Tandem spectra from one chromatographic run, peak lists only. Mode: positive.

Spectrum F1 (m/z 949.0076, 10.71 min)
158.969 16%; 226.952 40%; 243.019 8%; 265.961 27%; 271.088 8%; 306.899 6%; 329.238 9%; 334.814 7%; 362.923 7%; 401.939 8%; 430.911 21%; 441.297 100%; 442.302 24%; 460.931 8%; 471.270 7%; 499.917 7%; 509.595 7%; 584.083 7%; 741.866 12%; 809.856 9%; 810.743 7%; 850.747 7%

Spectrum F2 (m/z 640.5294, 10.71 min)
111.114 52%; 158.967 50%; 199.093 59%; 200.946 50%; 255.226 49%; 265.963 93%; 283.270 49%; 299.093 52%; 311.294 51%; 315.184 51%; 318.180 52%; 320.872 60%; 362.264 65%; 369.205 48%; 395.182 55%; 557.263 53%; 569.252 48%; 569.297 56%; 605.257 52%; 605.394 48%; 638.382 100%; 638.681 48%

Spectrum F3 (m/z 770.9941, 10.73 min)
158.965 38%; 224.973 8%; 226.951 100%; 265.959 8%; 284.312 8%; 350.970 9%; 362.924 30%; 363.023 10%; 363.930 15%; 430.917 34%; 441.296 8%; 456.831 8%; 498.901 41%; 566.887 26%; 592.806 9%; 634.883 22%; 700.444 9%; 702.856 10%; 767.464 9%; 767.521 10%; 768.536 10%; 769.461 9%

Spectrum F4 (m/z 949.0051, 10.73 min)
226.952 24%; 315.157 15%; 336.925 9%; 338.967 8%; 410.780 8%; 430.909 10%; 441.297 100%; 442.300 42%; 443.297 10%; 460.304 8%; 468.804 7%; 499.304 9%; 509.933 8%; 530.524 10%; 533.464 9%; 572.914 9%; 593.794 8%; 605.904 11%; 709.043 8%; 744.867 8%; 910.898 8%; 929.482 8%

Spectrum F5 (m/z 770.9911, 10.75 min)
158.963 42%; 200.957 15%; 226.950 100%; 228.958 13%; 283.266 13%; 285.107 12%; 322.865 13%; 334.964 16%; 362.921 20%; 409.777 13%; 430.913 58%; 474.864 15%; 498.910 73%; 499.914 13%; 566.897 27%; 632.842 12%; 634.875 19%; 701.389 13%; 705.942 17%; 724.492 14%; 729.154 13%; 768.462 13%

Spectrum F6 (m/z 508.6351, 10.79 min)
102.092 10%; 119.087 8%; 200.953 8%; 227.156 8%; 252.767 8%; 256.263 38%; 257.139 8%; 269.955 11%; 284.296 22%; 284.820 8%; 285.297 17%; 298.345 8%; 301.218 8%; 320.850 8%; 326.348 9%; 327.200 12%; 414.768 12%; 441.298 100%; 442.303 17%; 452.235 9%; 471.106 10%; 506.323 8%

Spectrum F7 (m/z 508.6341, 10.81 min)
167.142 10%; 186.184 9%; 226.953 15%; 254.278 9%; 256.263 50%; 256.300 16%; 273.892 10%; 284.295 36%; 285.299 12%; 286.327 10%; 318.800 9%; 338.724 8%; 377.795 9%; 420.188 8%; 421.698 9%; 439.238 12%; 441.298 100%; 442.301 28%; 462.867 10%; 471.780 9%; 506.566 13%; 506.787 9%

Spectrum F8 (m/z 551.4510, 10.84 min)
111.041 26%; 158.966 23%; 188.060 23%; 268.303 24%; 298.345 27%; 376.299 28%; 381.757 24%; 409.227 26%; 425.219 28%; 451.208 23%; 466.526 23%; 472.026 35%; 481.260 37%; 482.265 27%; 508.544 100%; 509.551 71%; 510.541 43%; 531.314 26%; 531.378 27%; 549.305 25%; 549.427 24%; 549.855 28%

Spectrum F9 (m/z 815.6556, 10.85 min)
123.038 40%; 127.146 48%; 133.090 48%; 158.963 52%; 200.950 40%; 226.953 100%; 310.909 47%; 337.140 42%; 391.247 39%; 396.194 52%; 442.338 46%; 454.862 46%; 457.280 41%; 474.927 46%; 481.907 54%; 592.803 50%; 615.827 40%; 649.461 41%; 655.601 68%; 677.888 46%; 702.735 42%; 754.290 40%

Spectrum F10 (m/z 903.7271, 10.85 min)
158.962 9%; 226.952 100%; 227.951 10%; 255.234 9%; 265.958 10%; 362.926 20%; 363.933 9%; 416.106 9%; 430.912 18%; 460.228 10%; 473.332 11%; 480.551 20%; 481.555 21%; 484.539 11%; 498.895 16%; 566.880 11%; 634.884 9%; 635.874 16%; 702.866 14%; 900.692 9%; 901.527 17%; 901.648 10%

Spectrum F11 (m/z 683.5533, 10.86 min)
127.030 49%; 129.987 54%; 135.005 52%; 158.959 46%; 226.953 83%; 228.959 45%; 255.975 54%; 304.977 54%; 310.835 57%; 363.248 45%; 441.296 100%; 442.907 47%; 504.969 48%; 520.821 54%; 605.892 49%; 613.355 85%; 614.346 74%; 614.449 53%; 617.827 47%; 666.723 61%; 681.365 49%; 681.416 78%

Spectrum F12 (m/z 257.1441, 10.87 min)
148.963 69%; 181.123 100%; 197.107 65%; 216.125 65%; 239.143 67%; 240.095 69%; 255.183 65%

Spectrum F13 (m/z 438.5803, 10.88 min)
178.112 54%; 184.886 56%; 189.010 51%; 201.074 45%; 212.820 56%; 214.254 46%; 214.968 58%; 242.279 46%; 275.224 65%; 279.116 46%; 289.930 64%; 300.962 59%; 316.155 50%; 320.846 49%; 333.016 55%; 357.119 54%; 373.155 66%; 376.129 69%; 419.229 56%; 420.240 59%; 435.218 50%; 436.230 100%

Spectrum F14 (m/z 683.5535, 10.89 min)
158.963 52%; 173.080 100%; 184.105 53%; 221.049 60%; 226.951 73%; 264.189 62%; 267.150 52%; 270.092 57%; 305.161 56%; 332.254 62%; 402.141 49%; 433.124 65%; 451.228 57%; 531.831 49%; 560.506 51%; 613.344 86%; 615.140 56%; 616.517 54%; 651.388 60%; 664.464 73%; 680.463 63%; 680.562 52%

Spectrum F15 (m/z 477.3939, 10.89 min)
125.097 34%; 135.001 37%; 172.111 39%; 226.949 38%; 242.286 46%; 258.992 33%; 270.972 39%; 296.913 37%; 306.911 41%; 338.137 38%; 339.009 32%; 391.178 28%; 408.482 35%; 409.778 53%; 410.213 34%; 441.296 100%; 460.297 40%; 463.252 34%; 474.258 38%; 475.250 24%; 475.305 47%; 475.425 51%

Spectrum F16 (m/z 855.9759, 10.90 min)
90.976 4%; 174.940 3%; 226.953 20%; 240.200 3%; 242.922 6%; 400.897 3%; 408.719 3%; 409.701 3%; 437.375 3%; 438.502 12%; 439.502 5%; 440.499 3%; 441.295 100%; 441.397 3%; 442.299 21%; 443.307 5%; 443.455 3%; 447.895 3%; 503.847 3%; 719.860 7%; 853.005 4%; 853.605 7%

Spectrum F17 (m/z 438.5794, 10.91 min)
121.097 56%; 173.079 49%; 186.907 51%; 214.248 100%; 242.286 52%; 257.243 51%; 259.111 46%; 267.157 44%; 286.302 52%; 315.144 43%; 351.154 42%; 356.116 75%; 371.174 68%; 395.351 43%; 401.279 61%; 404.455 54%; 412.287 43%; 436.207 49%

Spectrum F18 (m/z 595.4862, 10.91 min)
156.074 34%; 158.961 35%; 173.079 58%; 173.155 36%; 184.890 69%; 200.950 42%; 226.950 100%; 237.240 35%; 243.113 44%; 254.287 42%; 281.028 35%; 297.339 38%; 303.138 35%; 311.291 57%; 362.975 44%; 430.911 38%; 456.833 36%; 508.296 42%; 525.291 56%; 578.555 35%; 592.389 36%; 593.364 47%

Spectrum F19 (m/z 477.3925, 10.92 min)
123.976 45%; 135.003 48%; 153.093 45%; 184.886 43%; 186.888 100%; 226.956 69%; 243.939 52%; 254.986 60%; 270.316 44%; 271.080 44%; 307.180 43%; 348.858 39%; 374.741 53%; 420.224 44%; 441.321 52%; 459.272 40%; 459.376 42%; 460.279 49%; 474.376 51%; 474.441 52%; 474.939 45%; 475.816 56%

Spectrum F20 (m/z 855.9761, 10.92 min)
162.054 5%; 191.929 5%; 226.951 22%; 226.976 4%; 240.944 5%; 243.941 9%; 265.961 9%; 273.178 5%; 301.173 5%; 352.364 5%; 353.092 5%; 401.945 7%; 430.904 5%; 438.504 22%; 439.507 13%; 441.297 100%; 442.301 22%; 584.901 5%; 690.874 5%; 787.847 5%; 802.435 5%; 852.715 5%

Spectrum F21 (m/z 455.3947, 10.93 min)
175.018 32%; 184.886 59%; 190.024 31%; 208.894 31%; 216.930 29%; 228.240 32%; 252.885 34%; 254.072 26%; 258.276 33%; 300.325 33%; 320.861 52%; 321.881 28%; 366.891 27%; 385.202 28%; 413.265 26%; 422.327 33%; 424.272 27%; 452.480 57%; 453.234 36%; 453.283 34%; 453.486 100%; 453.777 27%

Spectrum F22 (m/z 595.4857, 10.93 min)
158.966 56%; 174.083 55%; 184.887 69%; 226.952 100%; 250.879 48%; 253.875 51%; 265.970 82%; 268.293 46%; 287.152 54%; 396.103 49%; 409.142 59%; 414.800 46%; 422.892 56%; 456.823 46%; 510.274 46%; 525.284 96%; 529.330 56%; 551.602 51%; 592.334 51%; 592.381 72%; 592.432 59%; 593.358 46%

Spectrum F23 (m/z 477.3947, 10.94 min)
106.951 50%; 170.053 44%; 179.067 37%; 226.955 44%; 242.283 50%; 249.148 38%; 256.296 43%; 266.176 39%; 275.158 35%; 357.229 41%; 364.980 54%; 423.231 50%; 441.296 82%; 441.756 41%; 442.246 40%; 459.281 79%; 474.318 100%; 474.458 39%; 475.238 35%; 475.304 63%; 475.415 50%; 475.462 51%

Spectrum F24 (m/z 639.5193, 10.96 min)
122.096 33%; 129.985 36%; 130.152 35%; 136.138 30%; 158.968 45%; 217.103 33%; 224.238 32%; 226.952 51%; 228.952 30%; 265.965 51%; 283.270 44%; 284.259 30%; 337.136 34%; 429.233 34%; 431.904 57%; 432.918 43%; 504.938 36%; 551.349 33%; 569.322 100%; 570.353 36%; 606.584 36%; 636.405 64%

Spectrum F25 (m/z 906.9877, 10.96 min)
134.098 9%; 158.964 14%; 214.234 9%; 226.952 100%; 227.953 10%; 256.957 11%; 265.970 16%; 268.965 10%; 362.926 22%; 469.927 9%; 483.547 9%; 494.568 30%; 498.901 11%; 605.893 10%; 634.473 10%; 634.880 20%; 661.386 11%; 702.864 22%; 770.844 19%; 771.491 10%; 903.560 16%; 904.571 13%

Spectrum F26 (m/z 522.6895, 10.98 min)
158.961 35%; 184.890 69%; 236.235 38%; 252.878 39%; 254.282 39%; 270.313 43%; 271.316 34%; 276.168 49%; 311.196 36%; 312.324 34%; 320.864 73%; 388.851 71%; 395.461 53%; 447.398 37%; 455.315 60%; 456.317 54%; 456.840 65%; 464.551 43%; 506.333 43%; 515.164 36%; 520.323 46%; 520.578 100%

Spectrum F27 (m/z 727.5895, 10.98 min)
170.053 28%; 184.890 30%; 189.045 36%; 217.126 35%; 226.949 90%; 241.184 42%; 252.880 29%; 284.299 38%; 291.201 30%; 297.235 32%; 320.865 69%; 346.798 34%; 376.970 32%; 403.282 38%; 431.217 32%; 524.824 41%; 592.820 32%; 611.498 30%; 685.444 100%; 686.449 86%; 686.498 28%; 725.416 44%

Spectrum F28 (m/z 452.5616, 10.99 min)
149.026 42%; 158.964 47%; 171.004 45%; 200.200 42%; 228.235 55%; 243.120 67%; 256.262 42%; 276.178 48%; 284.304 67%; 285.289 40%; 413.266 100%; 419.241 45%; 422.719 38%; 450.243 55%; 450.737 66%

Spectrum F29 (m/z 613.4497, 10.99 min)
108.078 43%; 135.081 40%; 158.965 45%; 184.899 45%; 226.953 100%; 243.821 37%; 310.305 28%; 347.127 32%; 413.224 43%; 442.306 29%; 467.247 27%; 474.989 35%; 479.163 27%; 486.934 29%; 499.817 35%; 526.818 27%; 554.590 27%; 610.391 31%; 610.848 36%; 611.354 28%; 611.564 36%; 611.923 32%

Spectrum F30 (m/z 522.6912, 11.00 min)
184.892 28%; 226.950 63%; 259.988 29%; 270.314 65%; 271.315 37%; 389.947 28%; 404.993 26%; 441.295 60%; 455.313 81%; 456.318 58%; 456.837 53%; 480.517 29%; 485.788 48%; 496.357 34%; 498.908 27%; 504.308 43%; 519.319 42%; 520.346 47%; 520.390 32%; 520.442 29%; 520.576 100%; 521.180 30%

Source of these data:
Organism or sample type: Cyanobacteria
Instrument: maXis
Preparation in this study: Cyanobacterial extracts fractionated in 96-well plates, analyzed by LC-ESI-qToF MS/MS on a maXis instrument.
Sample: method: LC-ESI-qToF MS/MS, maXis
Study: Cyanobacteria
MassIVE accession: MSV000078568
